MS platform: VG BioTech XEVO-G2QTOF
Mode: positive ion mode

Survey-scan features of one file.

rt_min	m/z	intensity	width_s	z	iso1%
12.00	925.626	1.1e3	3	-	-
12.01	573.413	4.9e2	1	-	-
12.01	705.495	1.0e3	4	1	49
12.01	153.138	5.9e2	5	-	-
12.01	104.108	4.9e2	3	-	-
12.01	837.571	1.3e3	3	-	-
12.01	661.469	9.7e2	3	1	44
12.01	354.410	6.7e2	6	-	-
12.01	143.125	6.6e2	2	-	-
12.01	640.539	4.9e2	2	-	-
12.02	504.302	5.6e2	2	1	51
12.02	925.641	5.4e2	1	-	-
12.02	153.134	5.0e2	1	-	-
12.02	881.580	7.5e2	1	-	-
12.02	882.605	5.9e2	2	-	-
12.03	234.964	5.5e2	3	-	-
12.03	245.116	1.1e3	3	-	-
12.03	881.622	5.1e2	1	-	-
12.03	881.592	1.0e3	2	-	-
12.04	661.459	7.2e2	1	1	45
12.04	525.237	7.7e2	1	-	-
12.04	926.619	5.0e2	2	-	-
12.04	146.980	5.7e2	4	-	-
12.05	661.466	8.4e2	2	-	-
12.05	529.387	5.3e2	2	-	-
12.05	881.604	8.0e2	3	-	-
12.07	705.503	5.8e2	1	-	-
12.08	102.128	1.4e3	31	-	-
12.09	354.410	5.6e2	1	-	-
12.11	245.115	1.1e3	6	-	-
12.11	427.378	7.1e2	4	-	-
12.11	289.140	5.7e2	5	-	-
12.12	465.334	1.4e3	4	1	33
12.13	146.980	5.5e2	4	-	-
12.13	200.130	5.1e2	1	-	-
12.14	104.107	5.5e2	5	-	-
12.15	153.138	6.4e2	5	-	-
12.15	184.132	5.4e2	2	-	-
12.17	289.141	5.9e2	7	-	-
12.19	245.115	1.0e3	16	-	-
12.19	143.126	5.2e2	4	-	-
12.20	200.128	5.0e2	4	-	-
12.20	124.087	4.9e2	2	-	-
12.20	153.138	6.7e2	6	-	-
12.22	525.238	6.8e2	1	-	-
12.24	525.231	8.2e2	1	1	49
12.24	146.980	6.7e2	3	-	-
12.24	124.087	5.6e2	1	-	-
12.25	289.138	5.0e2	1	-	-
12.29	200.128	5.1e2	1	-	-
12.30	525.225	1.3e3	18	1	22
12.30	236.962	5.8e2	3	-	-
12.30	234.964	5.1e2	2	-	-
12.30	289.141	5.4e2	3	-	-
12.31	153.141	4.8e2	1	-	-
12.33	289.143	5.7e2	4	-	-
12.34	153.138	5.4e2	5	-	-
12.34	104.106	6.0e2	4	-	-
12.35	234.965	5.2e2	1	-	-
12.35	124.086	5.2e2	4	-	-
12.38	525.226	1.1e3	1	1	33
12.39	525.219	9.0e2	1	-	-
12.42	124.089	4.8e2	1	-	-
12.43	184.133	5.0e2	8	-	-
12.43	234.963	5.4e2	6	-	-
12.44	525.226	1.1e3	5	-	-
12.45	558.092	5.8e2	1	-	-
12.46	536.166	5.8e2	6	-	-
12.46	557.098	1.2e3	4	1	52
12.49	557.093	1.1e3	6	-	-
12.49	289.141	6.6e2	3	-	-
12.49	245.115	9.2e2	4	-	-
12.49	525.236	8.9e2	3	-	-
12.50	289.143	5.7e2	1	-	-
12.50	200.128	4.8e2	1	-	-
12.51	558.095	6.0e2	2	-	-
12.51	143.125	6.0e2	1	-	-
12.52	525.218	1.0e3	1	1	33
12.52	525.225	1.1e3	7	1	31
12.52	559.100	5.2e2	2	-	-
12.52	349.178	5.1e2	3	-	-
12.53	234.962	5.3e2	5	-	-
12.53	245.113	9.4e2	2	-	-
12.54	171.148	5.0e2	2	-	-
12.54	525.235	5.5e2	1	-	-
12.54	557.105	6.1e2	1	-	-
12.55	245.115	9.0e2	9	-	-
12.56	354.407	5.1e2	3	-	-
12.57	184.132	7.1e2	3	-	-
12.58	146.980	1.4e3	4	-	-
12.58	289.141	6.1e2	2	-	-
12.58	153.138	9.9e2	6	1	14
12.58	130.159	9.5e2	3	-	-
12.59	254.154	6.4e2	3	-	-
12.59	226.179	6.0e2	1	-	-
12.60	124.087	5.1e2	1	-	-
12.61	289.140	5.7e2	2	-	-
12.61	143.126	5.1e2	3	-	-
12.61	184.135	6.4e2	2	-	-
12.62	225.168	7.4e2	0	-	-
12.63	112.086	8.1e2	6	-	-
12.64	184.133	9.7e2	3	-	-
12.64	104.106	1.1e3	6	1	9
12.65	525.227	1.0e3	3	-	-
12.66	225.168	5.4e2	5	-	-
12.67	525.223	9.9e2	2	-	-
12.70	158.116	5.1e2	5	-	-
12.75	525.224	8.6e2	3	-	-
12.76	124.086	6.5e2	6	-	-
12.77	525.221	8.1e2	2	1	27
12.77	284.912	9.3e2	1	-	-
12.77	200.128	1.1e3	1	1	14
12.77	110.007	9.1e2	1	-	-
12.77	158.117	8.1e2	1	-	-
12.77	409.184	7.6e2	1	-	-
12.77	183.978	5.1e2	0	-	-
12.77	382.927	5.0e2	1	-	-
12.77	412.219	5.0e2	1	-	-
12.77	153.034	4.9e2	0	-	-
12.77	182.020	4.9e2	1	-	-
12.77	91.504	1.7e3	1	-	-
12.77	135.080	1.2e3	1	-	-
12.77	251.137	1.2e3	1	-	-
12.77	441.116	1.2e3	1	1	13
12.77	455.130	1.2e3	1	-	-
12.77	453.209	8.1e2	1	-	-
12.77	125.973	8.1e2	1	-	-
12.77	121.065	7.5e2	1	-	-
12.77	434.146	6.8e2	1	-	-
12.78	354.932	1.2e3	2	-	-
12.78	302.064	6.7e2	1	-	-
12.78	176.011	5.7e2	0	-	-
12.78	353.086	5.8e2	1	-	-
12.78	137.963	5.8e2	4	-	-
12.78	220.538	5.8e2	1	2	29
12.78	163.038	1.2e3	2	-	-
12.78	487.224	9.8e2	1	1	31
12.78	251.141	6.6e2	1	-	-
12.78	236.989	5.2e2	1	-	-
12.78	179.997	5.1e2	1	-	-
12.78	343.923	6.9e2	1	-	-
12.78	138.054	6.6e2	1	-	-
12.78	355.934	5.0e2	1	-	-
12.79	313.907	8.7e2	2	-	-
12.79	152.036	6.0e2	1	-	-
12.79	153.958	5.0e2	2	-	-
12.79	130.049	1.3e3	2	-	-
12.79	445.048	1.1e3	1	1	25
12.79	147.076	4.9e2	1	-	-
12.79	178.990	1.2e3	2	-	-
12.79	94.045	1.7e3	1	-	-
12.79	148.060	1.1e3	2	-	-
12.79	289.979	6.0e2	1	-	-
12.79	153.033	5.6e2	1	-	-
12.79	291.888	1.2e3	1	-	-
12.79	505.188	8.2e2	1	1	32
12.79	91.007	7.3e2	1	-	-
12.79	263.237	7.1e2	1	-	-
12.79	92.503	6.0e2	1	-	-
12.80	131.533	1.7e3	2	-	-
12.80	132.531	7.8e2	2	-	-
12.80	190.978	5.2e2	1	-	-
12.80	195.993	1.5e3	4	1	18
12.80	115.963	1.3e3	2	-	-
12.80	181.988	1.1e3	2	-	-
12.80	114.016	1.1e3	1	-	-
12.80	158.986	9.1e2	2	-	-
12.80	293.886	7.5e2	1	-	-
12.80	89.506	6.8e2	2	-	-
12.80	109.521	6.8e2	2	-	-
12.80	284.913	5.1e2	1	-	-
12.80	154.966	7.0e2	3	-	-
12.80	174.958	6.1e2	1	-	-
12.80	174.956	7.6e2	2	-	-
12.80	99.512	6.8e2	2	-	-
12.80	263.235	5.9e2	2	-	-
12.80	113.101	5.3e2	1	-	-
12.81	201.976	9.5e2	2	-	-
12.81	143.980	5.5e2	2	-	-
12.81	154.990	4.9e2	5	1	16
12.81	167.013	5.4e2	2	-	-
12.81	165.983	5.4e2	2	-	-
12.81	284.910	4.9e2	2	-	-
12.82	256.916	6.6e2	4	-	-
12.87	126.971	1.2e3	3	-	-
12.87	158.002	1.5e3	4	-	-
12.87	165.982	9.7e2	3	-	-
12.88	182.962	1.4e3	3	-	-
12.88	149.987	7.8e2	3	-	-
12.88	167.997	1.0e3	4	-	-
12.88	130.007	9.5e2	3	-	-
12.89	172.956	6.0e2	1	-	-
12.90	174.956	6.9e2	1	-	-
12.90	128.949	5.1e2	3	-	-
12.91	249.913	5.2e2	2	-	-
12.91	254.911	5.6e2	1	-	-
12.92	165.982	6.9e2	7	-	-
12.92	284.910	4.9e2	2	-	-
12.92	354.839	5.0e2	2	1	16
12.92	154.988	5.8e2	2	-	-
